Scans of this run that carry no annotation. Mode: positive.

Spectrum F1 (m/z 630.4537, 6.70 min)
(155.105 11) | (198.978 17) | (227.192 9) | (241.212 10) | (248.202 9) | (255.232 21) | (275.205 17) | (281.178 13) | (305.225 9) | (307.173 10) | (321.157 16) | (337.110 10) | (349.183 11) | (369.280 9) | (395.295 12) | (417.303 14) | (628.482 12) | (630.453 100)

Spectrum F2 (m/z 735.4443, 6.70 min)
(175.094 12) | (207.139 11) | (227.203 29) | (241.140 12) | (321.206 14) | (338.142 12) | (365.139 22) | (393.130 13) | (393.174 30) | (454.180 12) | (482.395 14) | (497.252 12) | (501.262 19) | (543.318 11) | (717.465 14) | (732.466 12) | (733.463 30) | (735.439 100)

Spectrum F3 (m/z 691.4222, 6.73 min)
(173.145 8) | (215.034 9) | (278.098 9) | (325.201 12) | (325.274 9) | (365.126 9) | (367.173 10) | (372.180 9) | (383.205 9) | (389.080 11) | (407.058 14) | (409.056 8) | (487.287 10) | (551.265 8) | (688.437 14) | (689.377 19) | (689.415 13) | (691.419 100)

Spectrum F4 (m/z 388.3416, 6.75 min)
(150.118 10) | (190.939 8) | (210.863 8) | (227.107 6) | (237.209 8) | (276.920 11) | (282.202 8) | (282.272 100) | (283.274 22) | (285.267 7) | (297.288 13) | (319.222 10) | (322.278 8) | (369.290 7) | (370.368 9) | (371.296 6) | (386.267 11) | (386.369 7)

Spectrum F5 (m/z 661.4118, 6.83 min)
(87.045 11) | (150.060 11) | (219.047 9) | (227.181 10) | (227.215 8) | (247.200 8) | (254.250 16) | (291.222 10) | (335.318 8) | (337.090 21) | (343.096 10) | (365.134 25) | (417.154 10) | (535.243 9) | (658.421 9) | (658.487 12) | (659.254 10) | (661.417 100)

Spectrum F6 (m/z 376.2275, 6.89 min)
(174.074 38) | (193.035 20) | (207.028 18) | (207.051 31) | (218.097 18) | (227.196 100) | (233.035 29) | (233.064 40) | (234.068 23) | (251.072 18) | (255.226 62) | (277.094 31) | (288.193 18) | (321.119 35) | (326.121 17) | (365.144 20) | (374.351 27) | (376.223 33)

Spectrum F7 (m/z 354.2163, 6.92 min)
(111.120 30) | (174.074 61) | (187.110 28) | (205.093 31) | (207.057 39) | (212.091 29) | (233.071 100) | (251.085 50) | (255.233 31) | (263.220 64) | (263.239 47) | (277.091 31) | (277.120 32) | (297.264 41) | (303.123 26) | (321.125 47) | (331.275 28) | (354.221 30)

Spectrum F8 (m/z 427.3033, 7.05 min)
(123.085 7) | (149.060 8) | (167.058 6) | (168.081 6) | (182.959 7) | (183.101 7) | (195.065 17) | (213.054 8) | (213.076 25) | (227.185 8) | (241.077 18) | (251.127 19) | (252.135 11) | (297.134 20) | (325.190 14) | (353.188 6) | (408.385 6) | (427.300 100)

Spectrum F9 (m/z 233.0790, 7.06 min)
(163.417 3) | (233.075 100)

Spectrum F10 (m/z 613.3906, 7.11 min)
(87.033 2) | (199.128 3) | (199.150 2) | (227.191 4) | (261.043 3) | (261.105 13) | (262.112 4) | (267.109 2) | (267.164 2) | (283.204 2) | (304.158 2) | (359.192 2) | (459.253 3) | (475.241 4) | (495.296 2) | (569.283 2) | (602.857 2) | (613.391 100)

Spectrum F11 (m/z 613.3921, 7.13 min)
(101.046 11) | (113.065 15) | (115.058 13) | (149.056 14) | (170.051 10) | (243.126 11) | (259.151 15) | (261.103 100) | (265.098 12) | (339.156 11) | (359.165 14) | (397.190 10) | (405.314 9) | (423.231 12) | (425.326 9) | (577.492 11) | (610.457 11) | (611.344 12)

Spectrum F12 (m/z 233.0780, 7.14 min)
(166.747 21) | (233.075 100)

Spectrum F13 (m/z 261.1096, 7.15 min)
(182.818 2) | (261.111 100)

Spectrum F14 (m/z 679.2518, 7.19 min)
(98.981 7) | (171.137 4) | (182.899 2) | (313.269 4) | (337.027 4) | (337.104 55) | (338.106 11) | (339.115 2) | (351.261 6) | (352.275 3) | (365.137 100) | (366.082 3) | (366.138 20) | (367.135 3) | (395.224 3) | (676.421 3) | (677.444 3) | (677.472 3)

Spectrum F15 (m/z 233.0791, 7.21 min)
(187.985 10) | (233.076 100)

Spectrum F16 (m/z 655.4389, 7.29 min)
(100.982 8) | (199.159 10) | (215.131 8) | (310.301 51) | (311.314 10) | (312.303 9) | (337.103 46) | (338.054 12) | (338.107 40) | (339.109 29) | (445.148 8) | (489.195 11) | (636.424 9) | (636.500 27) | (636.556 10) | (637.399 9) | (653.401 10) | (655.433 100)

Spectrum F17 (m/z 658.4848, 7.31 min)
(89.053 2) | (111.060 2) | (133.085 2) | (177.056 2) | (218.127 2) | (228.214 2) | (233.179 2) | (243.135 2) | (310.336 2) | (312.258 2) | (335.177 2) | (435.363 2) | (445.219 2) | (471.330 2) | (655.386 3) | (655.453 5) | (656.472 5) | (658.482 100)

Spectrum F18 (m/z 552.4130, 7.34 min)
(98.977 10) | (115.077 10) | (171.100 10) | (171.135 100) | (172.111 11) | (200.180 12) | (227.176 15) | (227.203 20) | (255.216 16) | (283.267 11) | (310.315 14) | (312.325 10) | (313.029 9) | (338.115 9) | (365.134 10) | (366.152 10) | (510.359 11) | (552.412 42)

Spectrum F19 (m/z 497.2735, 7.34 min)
(133.086 6) | (167.094 6) | (195.092 6) | (195.125 6) | (199.098 6) | (233.078 12) | (233.165 6) | (311.265 6) | (312.291 6) | (336.982 5) | (375.184 7) | (385.088 6) | (385.130 10) | (441.204 16) | (441.238 6) | (479.403 19) | (480.408 6) | (497.271 100)

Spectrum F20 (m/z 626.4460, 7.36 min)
(94.905 4) | (117.092 3) | (133.087 5) | (141.096 5) | (145.107 5) | (209.122 4) | (227.198 3) | (255.234 100) | (256.232 6) | (257.180 4) | (277.152 3) | (309.276 4) | (310.962 3) | (337.105 5) | (426.314 4) | (441.338 4) | (623.939 3) | (626.445 41)

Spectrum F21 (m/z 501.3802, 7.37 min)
(99.084 4) | (134.089 4) | (177.116 6) | (189.172 6) | (223.095 4) | (238.105 4) | (238.144 5) | (239.237 4) | (283.267 52) | (284.266 18) | (310.189 4) | (310.311 100) | (310.362 5) | (311.317 9) | (329.235 5) | (436.016 5) | (499.336 7) | (501.386 19)

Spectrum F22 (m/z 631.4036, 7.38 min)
(123.122 4) | (133.077 4) | (157.063 4) | (175.134 5) | (183.133 4) | (255.236 10) | (257.208 4) | (257.237 4) | (289.096 4) | (316.051 4) | (337.112 5) | (427.109 6) | (480.905 5) | (530.162 4) | (535.014 4) | (628.403 8) | (629.418 16) | (631.402 100)

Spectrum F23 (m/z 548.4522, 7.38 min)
(98.970 9) | (133.076 7) | (137.108 6) | (153.056 7) | (193.125 8) | (220.167 7) | (233.079 9) | (255.250 6) | (269.133 6) | (282.202 6) | (287.154 6) | (293.176 7) | (310.247 10) | (310.313 100) | (311.318 17) | (337.109 48) | (343.172 6) | (546.335 6)

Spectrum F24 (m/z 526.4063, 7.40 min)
(171.124 1) | (171.139 2) | (199.170 2) | (204.181 1) | (213.090 2) | (226.205 2) | (227.197 2) | (240.213 2) | (261.141 2) | (269.198 1) | (283.264 2) | (327.209 1) | (447.334 1) | (449.322 2) | (523.358 5) | (523.437 2) | (524.370 1) | (526.406 100)

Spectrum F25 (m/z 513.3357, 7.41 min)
(99.046 61) | (123.121 56) | (199.163 66) | (211.135 67) | (228.106 48) | (239.242 41) | (245.127 58) | (255.233 55) | (331.152 48) | (337.159 96) | (345.197 41) | (439.218 41) | (441.260 100) | (451.289 57) | (452.307 58) | (457.349 46) | (511.291 55) | (511.348 53)

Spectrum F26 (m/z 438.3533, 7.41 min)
(89.056 18) | (93.065 10) | (123.117 8) | (133.083 17) | (177.114 13) | (187.157 9) | (213.128 9) | (239.229 8) | (283.179 18) | (283.264 100) | (284.257 44) | (400.260 10) | (416.324 8) | (417.327 9) | (418.291 17) | (418.340 21) | (419.348 8) | (435.316 9)

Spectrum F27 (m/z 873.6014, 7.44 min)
(89.057 4) | (112.057 3) | (177.106 6) | (235.064 4) | (255.232 6) | (256.227 3) | (283.194 7) | (283.260 100) | (284.257 15) | (309.185 5) | (327.206 4) | (415.327 4) | (441.266 4) | (521.362 4) | (521.412 4) | (869.528 5) | (870.576 6) | (873.608 19)

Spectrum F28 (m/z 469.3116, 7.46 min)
(118.092 31) | (173.093 36) | (179.075 49) | (187.147 39) | (201.111 39) | (227.203 54) | (233.219 37) | (293.236 46) | (309.279 62) | (360.274 31) | (409.349 36) | (411.323 33) | (445.225 30) | (452.335 32) | (467.150 44) | (467.267 54) | (467.338 33) | (469.313 100)

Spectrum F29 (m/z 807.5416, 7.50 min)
(177.117 2) | (255.229 2) | (257.173 3) | (283.256 2) | (284.273 2) | (331.171 2) | (521.322 2) | (551.315 3) | (601.318 2) | (719.394 3) | (719.477 3) | (720.428 2) | (720.497 3) | (795.551 2) | (803.579 5) | (805.497 3) | (805.522 3) | (807.537 100)

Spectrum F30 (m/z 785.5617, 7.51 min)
(184.068 12) | (227.202 20) | (247.035 14) | (255.224 16) | (271.198 13) | (283.267 100) | (284.258 16) | (293.195 18) | (296.082 11) | (331.027 17) | (415.339 18) | (445.226 14) | (719.421 15) | (719.500 58) | (720.470 24) | (721.507 25) | (782.594 13) | (785.571 17)

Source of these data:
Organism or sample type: Homo sapiens
MS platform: maXis
Study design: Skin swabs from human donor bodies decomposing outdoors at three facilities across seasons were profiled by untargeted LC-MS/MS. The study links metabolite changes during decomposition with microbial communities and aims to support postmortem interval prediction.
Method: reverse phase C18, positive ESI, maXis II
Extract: 80% methanol
Clinical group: deceased
Treatment: decomposition of donor body outdoors
Material: skin swab
Study: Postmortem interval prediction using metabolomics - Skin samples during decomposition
